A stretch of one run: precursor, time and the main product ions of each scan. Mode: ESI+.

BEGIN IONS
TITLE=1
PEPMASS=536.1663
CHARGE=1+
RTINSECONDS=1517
299.062 100
281.051 56
149.045 55
415.037 34
344.977 27
167.056 17
359.029 15
221.084 11
223.064 9
341.018 8
239.095 6
326.966 5
225.043 5
END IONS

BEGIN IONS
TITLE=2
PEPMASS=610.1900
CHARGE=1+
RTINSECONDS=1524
285.010 100
355.070 71
221.084 47
299.062 46
149.045 43
310.282 31
239.095 29
281.051 26
400.985 24
309.279 21
418.996 17
344.977 16
167.056 15
266.999 10
225.043 7
283.263 6
415.037 5
END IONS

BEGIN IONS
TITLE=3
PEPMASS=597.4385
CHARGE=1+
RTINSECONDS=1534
580.515 100
579.892 18
539.460 6
579.087 6
537.504 6
541.336 5
END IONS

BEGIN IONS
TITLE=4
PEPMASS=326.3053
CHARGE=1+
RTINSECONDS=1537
267.268 100
298.310 63
109.101 46
95.086 39
97.101 28
123.117 23
111.117 14
249.258 14
308.295 12
137.132 10
284.295 6
296.294 4
END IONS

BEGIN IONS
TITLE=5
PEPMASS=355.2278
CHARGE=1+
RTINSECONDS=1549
299.196 100
337.404 71
295.232 27
326.370 27
267.104 20
327.339 20
338.344 18
336.365 12
319.343 11
312.351 8
313.364 7
320.382 7
281.086 6
296.316 5
253.263 5
255.280 5
257.253 5
225.212 4
239.168 4
END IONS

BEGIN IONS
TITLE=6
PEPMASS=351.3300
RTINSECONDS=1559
333.358 100
293.333 38
334.279 9
109.097 8
137.135 7
315.349 6
295.346 6
207.266 6
309.358 6
277.298 5
305.381 5
165.149 5
235.242 4
END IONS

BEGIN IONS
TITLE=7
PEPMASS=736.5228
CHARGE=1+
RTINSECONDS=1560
227.162 100
719.572 91
171.142 40
718.734 11
654.652 7
END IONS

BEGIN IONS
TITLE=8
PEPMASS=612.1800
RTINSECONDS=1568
357.068 100
355.070 61
356.070 41
221.084 22
239.095 15
149.045 14
299.062 13
285.010 13
417.035 13
301.059 12
287.007 10
223.081 9
402.983 8
281.051 8
283.049 7
491.055 6
300.063 6
222.085 6
420.992 6
241.092 6
286.010 5
167.055 5
END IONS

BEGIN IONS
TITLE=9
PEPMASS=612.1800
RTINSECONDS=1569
357.083 100
355.050 61
356.093 39
595.362 18
594.448 12
579.180 10
283.107 7
221.045 5
373.117 4
281.135 4
END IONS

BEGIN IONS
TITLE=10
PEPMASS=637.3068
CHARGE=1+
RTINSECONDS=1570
581.242 100
525.180 37
393.086 16
637.304 14
337.024 7
469.117 5
END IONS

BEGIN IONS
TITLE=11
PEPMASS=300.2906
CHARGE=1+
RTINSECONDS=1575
282.306 100
283.278 13
254.116 8
247.292 7
72.107 5
END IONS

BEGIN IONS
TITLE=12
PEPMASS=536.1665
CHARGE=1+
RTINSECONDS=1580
299.062 100
281.051 56
149.045 49
415.037 43
344.976 20
359.029 15
167.055 15
221.084 9
223.064 9
341.018 8
239.095 6
END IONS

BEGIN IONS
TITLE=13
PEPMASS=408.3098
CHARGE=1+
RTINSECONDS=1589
250.205 100
221.201 89
362.355 76
266.195 73
249.226 34
390.417 33
406.428 29
222.165 20
220.230 18
248.243 11
391.365 9
294.253 8
267.146 7
363.319 6
251.186 6
END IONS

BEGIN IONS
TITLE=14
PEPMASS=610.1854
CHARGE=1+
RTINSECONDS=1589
355.070 100
285.010 28
221.084 25
299.062 22
239.095 17
149.045 16
281.051 13
400.985 12
415.037 10
418.996 8
167.056 5
344.977 5
END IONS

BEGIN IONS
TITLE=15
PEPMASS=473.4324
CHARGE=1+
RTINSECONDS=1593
455.411 100
417.269 63
456.436 40
413.353 12
418.330 9
123.117 9
347.286 8
361.366 8
385.360 8
441.400 8
315.323 7
415.446 7
445.484 7
428.522 7
464.807 6
397.428 6
401.352 6
437.460 6
438.298 6
399.316 5
359.311 5
244.212 5
END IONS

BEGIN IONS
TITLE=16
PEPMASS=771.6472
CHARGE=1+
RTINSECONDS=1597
753.734 100
754.710 38
711.393 38
712.308 29
736.075 24
641.679 20
713.462 19
677.734 18
453.349 17
675.898 17
673.721 16
586.547 15
489.136 15
545.357 15
755.448 14
614.649 13
623.589 13
487.331 13
718.971 12
740.687 12
501.379 12
583.688 11
END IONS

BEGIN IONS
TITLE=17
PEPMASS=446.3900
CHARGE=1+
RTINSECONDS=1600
430.144 100
429.323 52
428.498 43
346.321 24
389.467 10
373.301 9
400.417 8
418.506 8
411.289 7
391.289 6
390.374 6
431.166 5
388.065 5
383.356 5
342.056 5
410.417 4
END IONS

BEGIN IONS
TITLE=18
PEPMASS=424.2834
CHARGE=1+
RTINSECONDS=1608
237.143 100
406.406 49
266.147 34
407.365 18
422.346 17
378.353 14
282.184 12
265.175 12
388.467 9
326.367 7
310.182 6
222.176 5
405.432 5
364.202 5
236.276 4
END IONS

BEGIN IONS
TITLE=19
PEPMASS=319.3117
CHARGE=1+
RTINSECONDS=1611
319.314 100
301.228 44
217.188 6
245.227 6
207.222 6
135.171 6
175.133 6
151.023 6
203.139 5
301.993 5
165.121 4
193.203 4
235.248 4
231.227 4
249.189 4
163.171 4
291.271 3
177.212 3
191.167 3
123.057 3
109.124 3
161.127 3
END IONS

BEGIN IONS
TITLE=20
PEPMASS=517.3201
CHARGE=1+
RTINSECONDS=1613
499.350 100
391.250 50
377.264 40
457.334 19
459.337 18
356.365 17
443.292 15
461.419 14
500.346 13
251.186 11
429.388 10
311.201 9
481.439 8
355.192 7
473.424 6
403.391 6
253.138 5
399.372 5
383.379 5
357.215 5
417.506 5
385.286 5
END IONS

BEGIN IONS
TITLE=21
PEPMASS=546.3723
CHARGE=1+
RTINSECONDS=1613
487.279 100
104.107 47
133.086 32
291.232 30
210.185 22
247.206 18
121.065 15
146.982 14
403.196 13
165.090 11
209.118 9
341.305 8
171.138 7
177.114 7
286.897 7
251.962 7
392.378 6
335.261 6
201.814 6
166.871 5
END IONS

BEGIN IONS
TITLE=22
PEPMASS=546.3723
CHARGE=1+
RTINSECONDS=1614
529.444 100
528.536 39
487.340 17
459.366 13
527.577 11
511.460 8
461.292 7
488.264 7
486.367 5
490.378 5
483.388 4
END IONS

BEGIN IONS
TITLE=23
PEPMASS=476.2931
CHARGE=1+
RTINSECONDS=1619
459.417 100
441.322 36
195.111 6
440.441 5
457.499 4
END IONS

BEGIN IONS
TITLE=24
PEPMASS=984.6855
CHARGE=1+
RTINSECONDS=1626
227.162 100
967.770 44
199.091 21
331.354 6
227.911 6
968.867 5
531.499 5
459.309 4
503.505 4
END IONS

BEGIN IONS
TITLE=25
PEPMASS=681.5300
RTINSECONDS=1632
133.086 100
594.427 64
177.112 40
510.369 19
117.091 11
102.068 9
681.538 9
221.138 7
184.074 7
131.071 6
124.080 6
155.099 5
376.257 4
199.126 4
97.101 4
175.097 4
END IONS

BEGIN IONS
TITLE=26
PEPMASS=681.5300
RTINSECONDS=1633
673.212 100
594.530 74
547.097 15
664.389 6
663.466 6
355.917 6
651.280 6
665.213 4
END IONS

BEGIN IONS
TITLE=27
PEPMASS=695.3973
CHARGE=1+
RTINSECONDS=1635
637.497 100
677.453 18
594.656 14
635.676 9
678.397 4
END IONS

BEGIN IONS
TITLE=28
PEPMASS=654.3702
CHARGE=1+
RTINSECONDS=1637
637.410 100
598.361 33
595.519 14
636.682 14
596.631 8
582.306 6
583.119 5
597.386 5
END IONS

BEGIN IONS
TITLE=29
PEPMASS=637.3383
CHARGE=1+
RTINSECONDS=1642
353.188 100
393.087 66
581.299 64
581.224 62
525.172 33
337.024 17
525.237 14
165.031 14
297.125 11
469.116 9
449.150 9
147.117 9
241.062 8
363.171 4
END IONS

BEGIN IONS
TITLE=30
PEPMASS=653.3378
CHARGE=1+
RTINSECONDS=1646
597.376 100
227.161 22
594.551 22
595.539 18
635.457 14
171.128 11
581.955 9
598.330 7
447.283 7
621.396 7
636.494 7
228.169 6
593.854 6
367.247 5
385.238 4
199.184 4
255.125 4
END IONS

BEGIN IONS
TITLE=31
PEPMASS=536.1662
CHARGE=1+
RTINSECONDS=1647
299.062 100
281.051 57
149.045 51
415.037 44
344.977 21
167.056 16
359.029 16
223.064 10
221.084 9
341.018 7
239.095 7
END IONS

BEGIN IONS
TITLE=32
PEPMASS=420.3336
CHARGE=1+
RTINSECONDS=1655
403.325 100
285.182 36
385.356 13
401.443 10
348.299 8
229.233 8
388.415 7
378.345 6
308.261 6
291.220 5
347.302 5
276.246 5
343.321 5
275.298 5
360.388 5
374.337 5
405.361 4
333.309 4
390.329 4
END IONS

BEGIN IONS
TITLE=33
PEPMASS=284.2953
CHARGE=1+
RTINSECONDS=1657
266.201 100
224.106 31
267.193 28
248.254 17
242.220 11
249.268 10
238.249 8
196.175 7
265.259 7
239.188 7
102.092 7
227.132 6
247.191 5
END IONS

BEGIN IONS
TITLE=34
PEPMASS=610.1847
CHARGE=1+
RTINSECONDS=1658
355.070 100
285.010 27
221.084 26
299.062 22
239.095 16
149.045 15
281.051 12
415.037 11
400.985 10
418.996 7
344.977 5
167.056 5
END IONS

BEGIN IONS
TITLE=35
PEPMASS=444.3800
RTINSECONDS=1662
311.295 100
388.210 94
318.209 36
325.330 32
223.133 22
384.219 21
426.337 21
324.323 13
382.933 12
195.013 11
210.921 10
435.724 10
187.044 10
221.202 10
136.914 10
205.826 10
171.910 10
431.000 10
150.964 9
166.995 9
END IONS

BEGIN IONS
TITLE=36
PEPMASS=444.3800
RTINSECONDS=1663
427.314 100
426.361 84
388.307 69
318.263 33
384.329 32
386.366 27
429.118 23
409.402 21
385.353 16
223.115 16
387.307 16
224.180 15
325.389 14
359.237 13
427.952 9
412.425 9
367.245 7
408.696 6
121.088 6
286.342 6
368.105 6
399.228 6
END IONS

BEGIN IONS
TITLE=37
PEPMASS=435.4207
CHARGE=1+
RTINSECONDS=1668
417.422 100
322.961 22
151.149 17
321.116 8
399.395 7
109.047 7
193.128 7
418.358 6
324.928 6
389.415 5
123.062 5
233.209 4
275.269 4
END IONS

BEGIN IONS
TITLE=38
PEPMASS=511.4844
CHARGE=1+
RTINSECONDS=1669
493.418 100
451.274 47
494.503 44
453.429 27
255.223 21
385.273 18
427.424 18
475.483 13
423.228 12
437.361 11
479.496 11
426.506 9
323.172 9
455.183 9
502.971 8
409.388 8
407.259 8
277.205 8
337.222 7
365.263 7
397.341 7
399.473 7
END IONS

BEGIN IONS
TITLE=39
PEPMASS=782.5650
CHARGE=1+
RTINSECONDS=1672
765.603 100
311.289 25
723.581 12
764.699 7
END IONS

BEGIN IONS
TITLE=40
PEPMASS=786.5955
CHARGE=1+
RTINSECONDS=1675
311.295 100
184.073 34
133.086 10
END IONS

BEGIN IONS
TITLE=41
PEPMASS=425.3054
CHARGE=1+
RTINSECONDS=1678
323.312 100
407.391 83
369.354 54
267.186 47
321.375 17
211.137 16
397.433 16
408.444 14
351.352 11
303.276 10
389.310 7
365.345 7
140.144 5
379.406 5
END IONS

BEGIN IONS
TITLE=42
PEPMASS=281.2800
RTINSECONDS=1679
263.260 100
224.933 39
168.821 21
123.089 15
109.108 14
235.270 11
207.231 10
221.219 8
151.143 7
179.226 6
137.141 6
125.130 5
217.278 5
239.297 4
END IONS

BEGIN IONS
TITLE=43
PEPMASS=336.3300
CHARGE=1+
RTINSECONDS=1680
318.332 100
319.330 81
301.330 34
111.097 25
206.186 21
192.238 18
194.245 10
182.236 9
262.292 8
175.199 7
147.131 7
280.318 7
240.284 6
278.334 6
195.238 6
161.197 6
320.206 6
184.218 5
327.935 5
250.214 5
196.219 5
219.089 5
END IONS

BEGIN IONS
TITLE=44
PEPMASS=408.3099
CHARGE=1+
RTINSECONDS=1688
390.414 100
362.388 66
250.277 57
221.181 57
266.217 35
391.418 27
249.205 23
389.436 20
220.213 17
136.011 16
222.262 16
305.351 12
334.367 9
348.300 8
265.268 8
217.247 7
366.417 6
123.130 6
109.134 6
206.262 6
349.397 5
251.241 5
END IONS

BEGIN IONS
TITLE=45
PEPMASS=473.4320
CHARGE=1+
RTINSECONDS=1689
455.467 100
417.247 54
456.344 53
415.342 15
427.426 11
445.759 11
413.242 10
437.502 10
347.166 10
418.310 9
389.277 9
429.476 8
388.270 8
225.169 8
464.998 7
385.325 7
428.820 7
441.480 7
399.262 7
371.284 6
373.347 6
431.401 6
END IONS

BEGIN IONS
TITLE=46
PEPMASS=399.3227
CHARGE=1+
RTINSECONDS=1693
299.102 100
255.163 79
381.246 52
382.282 32
343.176 31
273.207 24
129.000 12
199.054 11
371.333 11
339.294 9
353.354 9
363.325 8
311.297 7
354.784 7
149.034 7
315.285 6
269.179 5
352.383 5
111.045 5
343.886 5
357.403 5
287.197 5
END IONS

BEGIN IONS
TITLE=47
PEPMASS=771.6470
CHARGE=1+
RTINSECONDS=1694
753.658 100
673.723 97
754.665 90
711.478 80
687.513 67
641.424 49
385.313 43
697.613 42
712.609 40
713.442 36
741.163 35
686.520 33
671.129 31
748.815 28
715.573 28
471.226 28
580.429 25
582.224 24
549.695 24
683.479 24
511.353 23
625.430 23
END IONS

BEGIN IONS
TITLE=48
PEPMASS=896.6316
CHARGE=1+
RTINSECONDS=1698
227.186 100
199.140 47
879.800 37
878.838 8
487.435 7
711.543 5
END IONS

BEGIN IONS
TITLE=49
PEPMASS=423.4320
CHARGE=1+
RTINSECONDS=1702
140.099 100
405.407 83
377.421 14
367.284 10
406.426 10
363.187 4
END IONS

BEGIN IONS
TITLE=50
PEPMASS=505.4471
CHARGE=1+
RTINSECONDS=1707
393.332 100
281.185 28
487.444 6
351.406 4
END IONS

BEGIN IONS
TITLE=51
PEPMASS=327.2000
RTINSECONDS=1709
309.274 100
215.002 55
250.980 42
249.158 16
291.323 13
271.232 12
269.339 12
310.316 12
137.085 7
265.294 7
225.107 7
257.220 6
268.330 6
179.109 6
283.227 5
281.220 5
253.242 5
174.954 5
243.208 5
285.253 5
229.037 4
123.047 4
END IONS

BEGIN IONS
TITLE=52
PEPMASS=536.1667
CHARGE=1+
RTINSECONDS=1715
299.062 100
281.051 57
149.045 50
415.037 45
344.976 20
359.029 17
167.056 16
221.084 10
223.064 9
341.018 8
239.095 6
326.966 4
END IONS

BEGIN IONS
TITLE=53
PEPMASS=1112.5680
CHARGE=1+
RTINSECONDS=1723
309.295 100
1095.988 86
1094.721 52
1063.955 48
1027.062 34
1038.877 32
997.116 28
856.466 22
1108.647 22
908.674 22
661.547 20
832.672 19
970.473 19
623.710 19
1027.696 17
909.797 17
561.242 17
808.766 16
543.494 16
1005.156 16
569.617 15
699.512 15
END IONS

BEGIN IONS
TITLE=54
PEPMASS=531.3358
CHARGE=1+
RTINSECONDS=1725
475.261 100
309.162 15
446.361 12
441.256 10
419.200 7
377.302 6
443.233 6
END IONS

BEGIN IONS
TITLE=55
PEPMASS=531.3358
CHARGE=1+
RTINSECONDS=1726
475.281 100
513.420 17
446.387 14
441.299 6
457.310 5
END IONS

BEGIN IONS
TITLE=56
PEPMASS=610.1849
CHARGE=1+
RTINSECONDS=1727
355.070 100
285.010 27
221.084 25
299.062 22
239.095 16
149.045 16
281.051 11
400.985 10
415.037 9
307.189 7
418.996 7
526.364 6
344.977 5
167.056 5
306.181 5
END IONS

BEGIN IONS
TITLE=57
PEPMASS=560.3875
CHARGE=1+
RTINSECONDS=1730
542.497 100
543.455 90
473.340 37
541.568 26
497.267 25
551.322 22
525.421 19
501.364 19
500.460 18
502.471 17
421.508 15
552.159 14
475.345 10
448.484 9
515.535 9
523.665 8
507.501 7
499.508 7
516.451 7
432.421 7
403.462 7
492.117 7
END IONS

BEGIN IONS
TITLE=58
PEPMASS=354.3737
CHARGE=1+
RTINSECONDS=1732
336.373 100
337.342 64
319.347 49
295.356 6
301.331 4
END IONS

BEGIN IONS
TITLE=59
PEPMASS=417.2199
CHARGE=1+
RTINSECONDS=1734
361.166 100
363.202 12
399.444 9
375.248 9
319.118 7
305.125 6
END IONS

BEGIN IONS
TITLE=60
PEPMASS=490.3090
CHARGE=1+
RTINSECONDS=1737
472.335 100
473.331 48
455.363 20
402.117 9
430.259 8
458.393 7
378.329 7
351.359 7
416.348 7
445.418 6
434.317 6
431.348 5
444.438 5
427.379 5
377.403 5
371.407 4
432.500 4
401.168 4
454.253 4
END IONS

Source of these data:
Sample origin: Homo sapiens
MS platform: LTQ Orbitrap Velos
Study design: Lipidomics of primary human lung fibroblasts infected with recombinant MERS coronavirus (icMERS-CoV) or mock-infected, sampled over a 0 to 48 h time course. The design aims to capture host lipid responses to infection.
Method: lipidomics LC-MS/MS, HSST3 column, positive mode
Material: primary lung fibroblasts
Time: 24 h
Treatment: icMERS-CoV infection
Dataset: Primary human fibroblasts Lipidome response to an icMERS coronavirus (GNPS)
